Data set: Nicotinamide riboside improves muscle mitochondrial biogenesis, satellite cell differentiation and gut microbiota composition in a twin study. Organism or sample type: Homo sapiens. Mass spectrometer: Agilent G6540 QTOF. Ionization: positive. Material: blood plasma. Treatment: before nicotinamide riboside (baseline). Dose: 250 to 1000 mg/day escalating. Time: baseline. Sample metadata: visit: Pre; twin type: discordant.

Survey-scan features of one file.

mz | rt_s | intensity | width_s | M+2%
637.511 | 28 | 4.6e3 | 3 | -
567.462 | 28 | 4.4e3 | 2 | -
277.216 | 28 | 4.4e3 | 4 | -
609.477 | 28 | 4.4e3 | 2 | -
491.374 | 28 | 4.3e3 | 3 | -
251.200 | 28 | 4.3e3 | 2 | -
611.497 | 28 | 4.2e3 | 3 | -
541.452 | 28 | 4.1e3 | 3 | -
223.169 | 28 | 4.0e3 | 3 | -
563.433 | 28 | 4.0e3 | 2 | -
495.404 | 28 | 3.8e3 | 2 | -
465.358 | 28 | 3.8e3 | 4 | -
201.055 | 28 | 3.4e3 | 2 | -
253.216 | 28 | 3.2e3 | 2 | -
303.144 | 28 | 3.2e3 | 3 | -
607.461 | 28 | 3.1e3 | 3 | -
467.373 | 28 | 3.1e3 | 2 | -
555.442 | 28 | 2.8e3 | 3 | -
545.420 | 28 | 2.8e3 | 2 | -
417.231 | 28 | 2.8e3 | 2 | -
533.384 | 28 | 2.8e3 | 2 | -
613.507 | 28 | 2.8e3 | 2 | -
565.446 | 28 | 2.7e3 | 3 | -
612.508 | 28 | 2.7e3 | 2 | -
541.294 | 28 | 2.5e3 | 2 | -
347.171 | 28 | 2.3e3 | 2 | -
501.395 | 28 | 2.3e3 | 4 | -
415.211 | 29 | 1.6e4 | 2 | -
468.389 | 29 | 1.4e4 | 3 | -
183.078 | 29 | 1.4e4 | 2 | -
512.415 | 29 | 1.3e4 | 2 | -
432.238 | 29 | 9.6e3 | 2 | -
556.442 | 29 | 7.9e3 | 3 | -
324.202 | 29 | 7.7e3 | 2 | -
698.359 | 29 | 5.0e3 | 3 | -
628.351 | 29 | 4.3e3 | 2 | -
600.469 | 29 | 4.3e3 | 3 | -
672.379 | 29 | 4.3e3 | 2 | -
584.472 | 29 | 4.0e3 | 5 | -
315.195 | 29 | 3.7e3 | 2 | -
387.194 | 29 | 8.2e4 | 2 | -
200.165 | 29 | 1.6e4 | 2 | -
131.107 | 29 | 1.0e4 | 2 | -
109.101 | 29 | 6.4e3 | 3 | -
636.357 | 29 | 4.0e3 | 2 | -
570.457 | 29 | 3.4e3 | 12 | -
207.160 | 30 | 7.3e4 | 2 | -
338.181 | 30 | 1.0e4 | 2 | -
431.316 | 30 | 8.6e3 | 4 | -
73.065 | 30 | 6.5e3 | 2 | -
406.208 | 30 | 4.8e3 | 2 | -
315.135 | 30 | 4.6e3 | 3 | -
512.270 | 30 | 3.3e3 | 6 | -
239.164 | 30 | 2.7e3 | 3 | -
752.374 | 30 | 2.3e3 | 5 | -
514.286 | 30 | 8.9e4 | 2 | 5
655.317 | 30 | 1.8e4 | 2 | 9
182.058 | 30 | 1.7e4 | 2 | -
165.031 | 30 | 1.1e4 | 2 | -
762.412 | 30 | 7.7e3 | 2 | -
136.112 | 30 | 5.7e3 | 13 | -
322.185 | 30 | 4.2e3 | 4 | -
470.259 | 30 | 3.8e3 | 2 | -
592.321 | 30 | 3.2e3 | 2 | -
591.317 | 30 | 3.2e3 | 2 | -
266.160 | 31 | 3.8e4 | 2 | -
249.133 | 31 | 3.5e4 | 2 | -
536.270 | 31 | 4.0e3 | 2 | -
350.326 | 31 | 2.8e3 | 12 | -
251.185 | 31 | 2.7e3 | 2 | -
174.149 | 32 | 9.4e3 | 2 | -
156.138 | 32 | 8.2e3 | 2 | -
342.246 | 32 | 4.1e3 | 2 | -
452.212 | 32 | 4.0e3 | 2 | -
453.369 | 32 | 3.8e3 | 4 | -
153.127 | 32 | 3.5e3 | 2 | -
111.116 | 32 | 2.8e3 | 3 | -
547.224 | 32 | 2.6e3 | 3 | -
561.290 | 32 | 2.5e3 | 2 | -
284.331 | 32 | 2.4e3 | 2 | -
666.335 | 32 | 2.4e3 | 3 | -
240.145 | 32 | 6.5e3 | 2 | -
223.117 | 32 | 5.8e3 | 2 | -
396.223 | 32 | 5.7e3 | 2 | -
211.144 | 32 | 5.4e3 | 3 | -
277.097 | 32 | 5.1e3 | 2 | -
898.463 | 32 | 2.5e3 | 4 | -
195.088 | 33 | 2.3e5 | 2 | -
193.144 | 33 | 4.2e3 | 2 | -
307.202 | 33 | 3.9e3 | 2 | -
582.277 | 33 | 2.9e3 | 2 | -
257.223 | 33 | 2.9e3 | 2 | -
364.306 | 33 | 2.5e3 | 3 | -
198.053 | 33 | 4.1e4 | 2 | -
181.026 | 33 | 2.4e4 | 2 | -
363.217 | 33 | 8.9e3 | 2 | -
225.064 | 33 | 7.7e3 | 2 | -
197.128 | 33 | 6.0e3 | 2 | -
408.332 | 33 | 2.7e3 | 2 | -
593.334 | 34 | 1.6e4 | 2 | -
597.366 | 35 | 3.0e4 | 2 | 7
595.349 | 35 | 1.8e4 | 2 | -
193.098 | 35 | 4.5e3 | 2 | -
294.112 | 35 | 4.5e3 | 2 | -
442.161 | 35 | 2.5e3 | 2 | -
114.092 | 35 | 3.0e6 | 2 | -
227.177 | 35 | 3.5e5 | 2 | -
69.070 | 35 | 6.1e3 | 2 | -
79.054 | 35 | 6.0e3 | 2 | -
96.081 | 35 | 5.7e3 | 2 | -
776.540 | 35 | 4.0e3 | 2 | -
220.147 | 36 | 6.4e3 | 2 | -
210.222 | 36 | 4.9e3 | 2 | -
222.144 | 36 | 2.3e3 | 2 | -
583.255 | 36 | 2.6e4 | 2 | -
158.118 | 36 | 5.2e3 | 3 | -
201.160 | 36 | 2.9e3 | 2 | -
284.170 | 37 | 1.2e4 | 2 | -
267.144 | 37 | 8.8e3 | 2 | -
333.145 | 37 | 7.0e3 | 4 | -
195.118 | 37 | 3.5e3 | 3 | -
140.107 | 37 | 2.4e3 | 2 | -
460.275 | 38 | 1.6e4 | 2 | -
144.982 | 38 | 9.0e3 | 5 | 40
134.060 | 38 | 7.1e3 | 2 | -
103.955 | 38 | 2.9e3 | 4 | -
125.107 | 38 | 2.4e3 | 12 | -
584.263 | 38 | 3.0e4 | 3 | -
585.269 | 38 | 2.8e4 | 3 | -
665.245 | 38 | 1.3e4 | 3 | 9
166.159 | 38 | 9.5e3 | 2 | -
144.102 | 38 | 9.4e3 | 2 | -
144.175 | 38 | 6.6e3 | 2 | -
184.206 | 38 | 3.4e3 | 4 | -
181.072 | 39 | 2.7e4 | 4 | -
876.683 | 39 | 9.6e3 | 2 | -
874.668 | 39 | 8.7e3 | 2 | -
878.699 | 39 | 8.1e3 | 2 | -
872.652 | 39 | 5.3e3 | 2 | -
538.484 | 39 | 4.1e3 | 2 | -
902.700 | 39 | 2.4e3 | 3 | -
818.605 | 40 | 1.4e5 | 2 | -
854.569 | 40 | 3.4e4 | 2 | -
823.637 | 40 | 3.2e4 | 2 | -
816.589 | 40 | 3.0e4 | 2 | -
850.667 | 40 | 2.5e4 | 2 | 21
848.650 | 40 | 2.4e4 | 2 | -
100.075 | 40 | 2.0e4 | 2 | -
846.635 | 40 | 1.8e4 | 2 | -
856.580 | 40 | 1.5e4 | 2 | -
228.232 | 40 | 9.8e3 | 3 | -
844.620 | 40 | 6.3e3 | 2 | -
862.630 | 40 | 4.9e3 | 2 | -
834.601 | 40 | 6.9e5 | 2 | 28
794.606 | 40 | 5.7e5 | 2 | -
766.575 | 40 | 4.6e5 | 2 | -
792.590 | 40 | 2.8e5 | 4 | -
832.585 | 40 | 2.1e5 | 2 | -
790.574 | 40 | 9.8e4 | 2 | -
830.569 | 40 | 7.1e4 | 2 | -
130.159 | 40 | 5.2e4 | 2 | -
764.559 | 40 | 3.8e4 | 2 | -
858.597 | 40 | 8.3e3 | 2 | -
828.551 | 40 | 7.6e3 | 2 | -
860.612 | 40 | 7.1e3 | 2 | -
1560.169 | 40 | 6.0e3 | 2 | -
1559.166 | 40 | 3.1e3 | 3 | -
864.643 | 40 | 2.3e3 | 2 | -
806.570 | 41 | 2.6e6 | 2 | -
810.601 | 41 | 1.5e6 | 2 | 22
808.584 | 41 | 1.4e6 | 2 | -
768.589 | 41 | 2.6e5 | 2 | 24
1589.137 | 41 | 1.1e5 | 2 | 72
804.554 | 41 | 5.0e4 | 2 | -
1576.165 | 41 | 2.3e4 | 2 | 81
1550.148 | 41 | 1.6e4 | 2 | 71
782.570 | 41 | 3.3e6 | 2 | -
784.584 | 41 | 1.7e6 | 3 | -
787.605 | 41 | 6.3e5 | 3 | -
780.554 | 41 | 5.8e5 | 2 | -
1564.131 | 41 | 1.5e5 | 2 | -
1567.147 | 41 | 1.2e5 | 4 | 86
789.615 | 41 | 6.1e4 | 3 | -
742.574 | 41 | 5.8e4 | 2 | -
1562.114 | 41 | 2.9e4 | 2 | -
426.357 | 41 | 1.8e4 | 2 | -
1526.144 | 41 | 8.2e3 | 2 | -
428.372 | 41 | 5.3e3 | 2 | -
1529.158 | 41 | 5.2e3 | 2 | -
1524.134 | 41 | 4.8e3 | 2 | -
1557.167 | 41 | 3.7e3 | 3 | -
740.558 | 41 | 3.1e3 | 2 | -
758.571 | 42 | 6.5e6 | 3 | -
1517.142 | 42 | 3.1e5 | 2 | 60
1540.133 | 42 | 1.8e5 | 2 | -
772.586 | 42 | 7.5e4 | 2 | -
1521.163 | 42 | 3.5e4 | 2 | -
184.074 | 42 | 2.9e4 | 4 | -
754.539 | 42 | 2.2e4 | 2 | -
1531.149 | 42 | 7.7e3 | 5 | -
1502.130 | 42 | 7.2e3 | 2 | 91
718.569 | 42 | 6.5e3 | 4 | 85
125.000 | 42 | 6.3e3 | 3 | -
716.558 | 42 | 3.0e3 | 3 | -
1494.129 | 42 | 2.8e3 | 3 | -
786.605 | 43 | 6.4e5 | 5 | -
756.556 | 43 | 2.8e5 | 2 | -
733.560 | 43 | 8.9e4 | 2 | 19
730.541 | 43 | 8.3e4 | 2 | -
195.123 | 43 | 3.4e4 | 3 | -
1538.130 | 43 | 1.8e4 | 3 | -
400.342 | 43 | 1.5e4 | 2 | -
1488.107 | 43 | 1.0e4 | 2 | -
704.526 | 43 | 9.9e3 | 2 | -
398.327 | 43 | 8.5e3 | 2 | -
212.149 | 43 | 4.2e3 | 4 | -
721.561 | 43 | 2.7e3 | 2 | -
123.055 | 43 | 2.6e3 | 4 | -
370.296 | 43 | 7.5e4 | 2 | -
185.129 | 43 | 3.5e4 | 2 | -
706.541 | 43 | 2.2e4 | 2 | -
372.311 | 43 | 2.0e4 | 2 | -
752.558 | 43 | 1.2e4 | 4 | -
358.295 | 43 | 8.2e3 | 2 | -
394.296 | 43 | 4.4e3 | 2 | -
392.280 | 43 | 4.0e3 | 2 | -
678.508 | 43 | 3.4e3 | 2 | -
1536.131 | 43 | 2.8e3 | 2 | -
416.317 | 43 | 2.8e3 | 2 | -
396.312 | 43 | 2.7e3 | 4 | -
126.091 | 43 | 2.6e3 | 2 | -
585.272 | 44 | 9.1e4 | 2 | 7
750.545 | 44 | 2.2e4 | 2 | -
368.280 | 44 | 2.1e4 | 3 | -
1342.837 | 44 | 1.9e4 | 2 | 70
724.527 | 44 | 1.7e4 | 2 | -
749.535 | 44 | 8.4e3 | 2 | -
151.096 | 44 | 6.5e3 | 3 | -
1366.836 | 44 | 6.0e3 | 2 | -
1508.109 | 44 | 4.6e3 | 2 | 84
583.255 | 44 | 3.5e3 | 2 | -
581.239 | 44 | 3.0e3 | 2 | -
128.107 | 44 | 2.8e3 | 2 | -
820.609 | 44 | 2.8e3 | 7 | -
168.123 | 44 | 2.5e3 | 2 | -
184.170 | 44 | 1.9e4 | 2 | -
114.091 | 44 | 1.2e4 | 9 | -
356.280 | 44 | 6.2e3 | 4 | -
726.541 | 44 | 5.2e3 | 2 | -
142.159 | 44 | 3.6e3 | 2 | -
722.514 | 44 | 3.0e3 | 3 | -
414.336 | 44 | 2.9e3 | 2 | -
802.595 | 44 | 2.4e3 | 4 | -
344.280 | 45 | 4.1e4 | 2 | 3
764.525 | 45 | 1.2e4 | 2 | -
366.264 | 45 | 5.1e3 | 3 | -
136.112 | 45 | 4.0e3 | 15 | -
330.264 | 45 | 3.1e3 | 4 | -
342.264 | 46 | 4.5e4 | 3 | -
774.571 | 46 | 2.0e4 | 3 | 67
740.524 | 46 | 6.6e3 | 3 | -
138.128 | 46 | 4.4e3 | 3 | -
358.282 | 46 | 2.5e3 | 4 | -
125.107 | 47 | 2.5e3 | 6 | -
716.528 | 48 | 2.3e3 | 2 | -
316.248 | 49 | 7.2e4 | 4 | 3
328.249 | 49 | 2.7e4 | 4 | -
228.196 | 49 | 3.4e3 | 19 | -
153.066 | 50 | 3.9e4 | 4 | -
140.143 | 50 | 1.7e4 | 4 | -
146.081 | 50 | 4.1e3 | 2 | -
339.345 | 50 | 2.9e3 | 20 | -
136.039 | 51 | 3.0e3 | 2 | -
174.149 | 51 | 5.0e4 | 3 | -
284.171 | 51 | 1.5e4 | 3 | -
146.980 | 51 | 4.5e3 | 18 | -
198.128 | 51 | 3.2e3 | 37 | -
103.955 | 51 | 3.0e3 | 18 | -
314.233 | 52 | 2.8e4 | 4 | -
183.113 | 52 | 4.0e3 | 2 | -
190.144 | 52 | 3.4e3 | 3 | -
303.236 | 52 | 2.5e3 | 2 | -
144.982 | 52 | 8.5e3 | 19 | -
158.154 | 52 | 3.5e3 | 18 | -
124.112 | 53 | 2.8e3 | 3 | -
601.264 | 53 | 2.3e3 | 6 | -
184.170 | 54 | 8.5e4 | 3 | -
358.260 | 54 | 3.2e3 | 5 | -
442.354 | 54 | 2.8e3 | 4 | -
312.217 | 54 | 7.2e3 | 3 | -
160.097 | 54 | 3.2e3 | 3 | -
146.081 | 54 | 2.4e3 | 2 | -
811.669 | 55 | 6.6e4 | 5 | -
813.683 | 55 | 3.1e4 | 5 | 12
156.138 | 55 | 5.4e3 | 2 | -
805.621 | 55 | 3.7e3 | 5 | -
809.653 | 55 | 1.3e4 | 6 | -
799.668 | 55 | 7.1e3 | 6 | 23
448.306 | 55 | 4.7e3 | 3 | -
807.633 | 55 | 3.9e3 | 5 | -
797.651 | 55 | 3.7e3 | 6 | -
284.295 | 55 | 3.1e3 | 19 | -
663.454 | 55 | 2.8e3 | 20 | -
424.363 | 55 | 2.7e3 | 47 | -
288.217 | 56 | 4.3e4 | 3 | -
785.653 | 56 | 2.6e4 | 6 | 22
783.634 | 56 | 8.7e3 | 6 | -
922.010 | 56 | 3.3e3 | 19 | -
416.337 | 56 | 2.8e3 | 3 | -
414.321 | 56 | 2.5e3 | 4 | -
310.202 | 57 | 6.3e4 | 3 | -
781.619 | 57 | 2.7e3 | 5 | -
172.133 | 57 | 2.6e3 | 3 | -
757.622 | 57 | 1.9e4 | 6 | -
150.059 | 57 | 1.3e4 | 2 | 5
759.630 | 57 | 8.3e3 | 5 | -
86.060 | 57 | 4.2e3 | 3 | -
190.144 | 57 | 3.8e3 | 3 | -
276.198 | 57 | 3.7e3 | 4 | -
755.605 | 57 | 3.6e3 | 6 | -
116.107 | 58 | 3.6e3 | 3 | -
202.180 | 58 | 3.4e3 | 3 | -
125.107 | 58 | 3.0e3 | 10 | -
666.333 | 58 | 2.3e4 | 3 | 13
338.342 | 58 | 1.1e4 | 33 | -
342.184 | 58 | 2.8e3 | 4 | -
731.605 | 59 | 3.8e4 | 5 | 11
121.051 | 59 | 8.0e3 | 18 | -
274.184 | 59 | 3.0e3 | 2 | -
729.591 | 60 | 1.0e5 | 4 | -
727.575 | 60 | 1.5e4 | 5 | -
751.571 | 60 | 2.5e3 | 4 | -
717.590 | 60 | 7.9e3 | 5 | 14
386.290 | 60 | 5.4e3 | 4 | -
388.305 | 60 | 4.5e3 | 3 | -
715.575 | 60 | 4.4e3 | 5 | -
343.295 | 60 | 2.5e3 | 4 | -
725.558 | 61 | 4.5e3 | 6 | -
184.074 | 61 | 4.2e3 | 8 | -
741.530 | 61 | 2.6e3 | 5 | -
144.138 | 61 | 2.5e3 | 3 | -
703.577 | 62 | 3.3e5 | 5 | 9
286.202 | 63 | 1.8e5 | 3 | 2
61.040 | 63 | 4.0e4 | 3 | -
121.072 | 63 | 8.3e3 | 3 | -
701.561 | 63 | 1.6e5 | 6 | -
1404.128 | 63 | 3.5e3 | 4 | 98
689.560 | 64 | 2.4e4 | 5 | 9
687.543 | 65 | 2.7e3 | 6 | -
675.545 | 65 | 7.4e4 | 5 | 8
673.529 | 66 | 2.1e4 | 5 | -
408.368 | 66 | 2.5e3 | 155 | -
661.528 | 66 | 2.4e3 | 5 | -
414.300 | 66 | 5.2e3 | 4 | -
432.310 | 67 | 7.2e3 | 4 | -
142.123 | 67 | 4.6e3 | 5 | -
220.119 | 67 | 4.0e3 | 3 | -
360.274 | 67 | 3.9e3 | 4 | -
647.512 | 68 | 7.2e3 | 4 | 9
450.322 | 68 | 4.7e3 | 3 | -
120.065 | 68 | 3.1e3 | 3 | -
103.955 | 69 | 2.8e3 | 15 | -
272.186 | 69 | 2.4e3 | 3 | -
139.050 | 69 | 5.8e3 | 3 | -
508.376 | 69 | 5.0e3 | 4 | -
284.185 | 69 | 3.2e3 | 4 | -
192.160 | 70 | 1.8e4 | 3 | -
260.186 | 70 | 1.8e4 | 3 | -
146.980 | 70 | 3.8e3 | 16 | -
100.076 | 70 | 2.4e3 | 3 | -
568.340 | 72 | 1.8e4 | 4 | -
506.360 | 72 | 4.8e3 | 5 | -
570.354 | 72 | 4.5e3 | 4 | 16
350.326 | 72 | 2.4e3 | 18 | -
544.340 | 73 | 6.5e4 | 4 | -
310.311 | 73 | 4.2e3 | 37 | -
494.360 | 73 | 3.0e3 | 4 | -
546.354 | 73 | 2.1e4 | 4 | 13
595.349 | 73 | 7.9e3 | 6 | 8
524.372 | 74 | 1.5e5 | 4 | 5
1047.734 | 74 | 2.3e3 | 4 | -
480.346 | 74 | 5.2e4 | 4 | 5
1045.720 | 74 | 4.5e3 | 4 | -
522.357 | 75 | 2.2e5 | 4 | -
593.333 | 75 | 4.9e3 | 4 | -
1044.708 | 75 | 2.7e3 | 4 | -
542.324 | 76 | 1.1e4 | 5 | -
592.470 | 76 | 4.7e3 | 4 | 20
510.356 | 76 | 1.1e4 | 4 | 6
144.982 | 76 | 8.3e3 | 16 | -
121.051 | 76 | 6.7e3 | 17 | -
1041.684 | 76 | 5.8e3 | 6 | -
591.318 | 76 | 3.6e3 | 4 | -
520.341 | 77 | 3.7e5 | 4 | -
118.122 | 77 | 3.3e3 | 3 | -
1015.672 | 78 | 2.4e4 | 3 | 29
184.074 | 78 | 1.5e4 | 4 | -
332.243 | 78 | 9.6e3 | 3 | -
534.296 | 78 | 3.4e3 | 4 | 20
552.400 | 78 | 3.4e3 | 4 | -
